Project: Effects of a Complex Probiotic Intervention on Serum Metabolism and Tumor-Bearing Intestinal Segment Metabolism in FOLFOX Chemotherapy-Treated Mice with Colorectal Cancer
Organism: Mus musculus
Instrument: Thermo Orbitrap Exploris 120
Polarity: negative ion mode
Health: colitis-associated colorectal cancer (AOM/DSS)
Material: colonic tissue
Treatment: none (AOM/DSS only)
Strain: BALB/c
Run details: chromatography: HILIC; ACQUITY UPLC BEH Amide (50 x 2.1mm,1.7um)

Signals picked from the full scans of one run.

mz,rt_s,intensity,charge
257.077,54,1.8e6,1
479.299,54,1.7e6,1
476.300,54,1.3e6,1
432.222,54,9.9e5,1
497.287,54,9.9e5,-
587.282,54,9.8e5,1
805.558,54,9.3e5,1
427.260,54,8.8e5,-
320.072,54,8.4e5,-
492.235,54,8.4e5,1
597.326,54,8.2e5,-
649.368,54,6.5e5,-
603.252,54,6.1e5,1
821.526,54,5.5e5,-
571.265,54,4.5e5,-
561.253,54,4.3e5,-
428.085,54,4.3e5,-
351.114,54,3.8e5,-
321.082,54,3.5e5,-
604.307,54,3.3e5,-
671.301,54,2.9e5,-
211.027,54,2.8e5,-
392.227,54,2.7e5,-
396.092,54,2.6e5,-
620.281,54,2.6e5,-
339.038,54,2.6e5,-
521.257,54,2.3e5,-
503.247,54,2.3e5,-
147.066,54,2.2e5,-
355.065,54,2.1e5,-
378.081,54,2.0e5,-
272.933,54,2.0e5,-
619.251,54,1.9e5,-
114.935,54,1.8e5,-
416.226,54,1.8e5,-
541.336,54,1.9e6,1
473.287,54,1.1e6,1
476.260,54,1.0e6,1
489.259,54,8.0e5,1
204.066,54,8.0e5,-
569.331,54,6.3e5,1
775.534,54,5.2e5,1
376.305,54,3.6e5,-
152.082,54,3.3e5,-
422.188,54,2.7e5,-
309.081,54,2.7e5,-
95.025,54,2.6e5,-
156.066,54,2.1e5,-
137.010,54,2.0e5,-
741.356,54,1.9e5,-
75.034,54,1.9e5,-
575.267,55,1.7e6,1
481.255,55,1.4e6,1
88.004,55,1.3e6,-
574.285,55,1.2e6,1
84.009,55,1.0e6,-
446.238,55,9.6e5,1
557.258,55,9.5e5,1
673.281,55,8.5e5,1
323.087,55,7.8e5,-
83.025,55,6.8e5,-
282.028,55,5.6e5,-
271.075,55,5.5e5,-
149.027,55,2.7e5,-
191.013,55,2.2e5,-
237.060,55,1.9e5,-
329.232,56,1.2e6,1
117.055,56,1.2e6,-
232.975,56,1.1e6,-
709.317,56,3.3e5,-
568.249,56,3.1e5,-
255.011,56,3.1e5,-
565.275,56,3.0e5,-
308.097,56,1.9e5,-
317.098,56,1.8e5,-
584.222,56,2.7e5,-
313.237,56,2.2e5,-
252.590,56,2.1e5,-
339.070,57,3.3e5,-
557.346,57,3.0e5,-
389.288,57,2.1e5,-
196.985,57,2.0e5,-
263.032,57,1.7e5,-
245.096,57,1.7e5,-
121.065,58,5.0e5,-
181.011,58,3.0e5,-
247.058,58,3.0e5,-
272.038,58,2.8e5,-
225.076,58,1.9e5,-
145.050,58,1.7e5,-
376.087,58,5.7e5,-
323.061,58,2.7e5,-
361.053,58,2.5e5,-
761.579,58,2.3e5,-
138.019,58,2.3e5,-
187.037,58,2.0e5,-
594.362,58,1.9e5,-
411.204,58,1.9e5,-
377.026,58,1.8e5,-
386.032,58,1.8e5,-
340.088,58,1.8e5,-
202.071,59,2.3e6,1
113.024,59,1.0e6,-
265.067,59,7.3e5,-
262.092,59,5.1e5,-
469.256,59,4.0e5,-
356.097,59,3.4e5,-
393.113,59,2.7e5,-
117.928,59,2.6e5,-
197.012,59,2.5e5,-
236.022,59,2.4e5,-
219.174,59,2.3e5,-
315.107,59,2.2e5,-
203.011,59,2.1e5,-
146.024,59,1.9e5,-
143.071,59,1.7e5,-
156.990,59,1.3e6,-
217.002,59,7.7e5,-
159.029,59,4.9e5,-
144.030,59,3.5e5,-
366.132,59,3.3e5,-
143.991,59,3.2e5,-
162.939,59,2.8e5,-
149.081,59,2.8e5,-
193.050,59,2.5e5,-
212.040,59,2.2e5,-
155.001,60,1.1e6,-
201.025,60,9.8e5,-
146.965,60,9.3e5,-
413.055,60,6.8e5,-
114.019,60,3.5e5,-
165.022,60,3.0e5,-
235.973,60,2.3e5,-
215.049,60,2.0e5,-
179.001,60,1.9e5,-
203.022,60,1.9e5,-
455.240,60,1.7e5,-
407.075,60,1.7e5,-
72.009,61,3.0e5,-
124.991,62,1.9e6,-
131.034,62,8.5e5,-
209.066,62,1.3e6,-
377.268,62,2.4e5,-
238.048,63,9.9e5,-
116.972,63,4.9e5,-
135.920,63,4.7e5,-
449.242,63,4.5e5,1
465.216,63,3.4e5,-
240.045,63,3.4e5,-
317.017,63,2.5e5,-
137.917,63,2.1e5,-
168.033,63,2.1e5,-
871.579,63,2.0e5,-
337.122,63,2.0e5,-
340.079,63,1.7e6,1
119.946,63,1.2e6,-
303.137,63,1.1e6,1
321.094,63,8.1e5,-
226.984,63,6.7e5,-
503.190,63,4.6e5,-
121.944,63,4.3e5,-
339.113,63,4.0e5,-
228.977,63,3.2e5,-
209.948,63,2.9e5,-
357.070,63,2.5e5,-
208.996,63,2.2e5,-
194.056,63,2.2e5,-
211.108,63,2.1e5,-
293.054,63,2.1e5,-
197.042,63,2.1e5,-
96.969,63,2.0e5,-
134.047,64,2.1e6,-
170.023,64,6.6e5,-
367.224,64,5.9e5,1
501.193,64,5.5e5,-
413.244,64,4.8e5,1
236.092,64,4.3e5,-
409.090,64,3.8e5,-
241.070,64,3.3e5,-
822.566,64,3.2e5,1
485.219,64,3.0e5,-
226.976,64,2.7e5,-
296.101,64,2.5e5,-
172.020,64,2.3e5,-
357.996,64,2.1e5,-
182.929,64,2.0e5,-
228.980,64,2.0e5,-
772.527,64,1.7e5,-
419.219,65,2.1e6,1
367.044,65,1.4e6,1
794.544,65,1.3e6,1
816.529,65,1.2e6,1
792.528,65,1.2e6,1
818.539,65,8.0e5,1
844.559,65,7.4e5,1
820.559,65,6.0e5,-
737.534,65,5.4e5,1
425.245,65,3.8e5,-
441.240,65,3.7e5,-
842.543,65,3.0e5,-
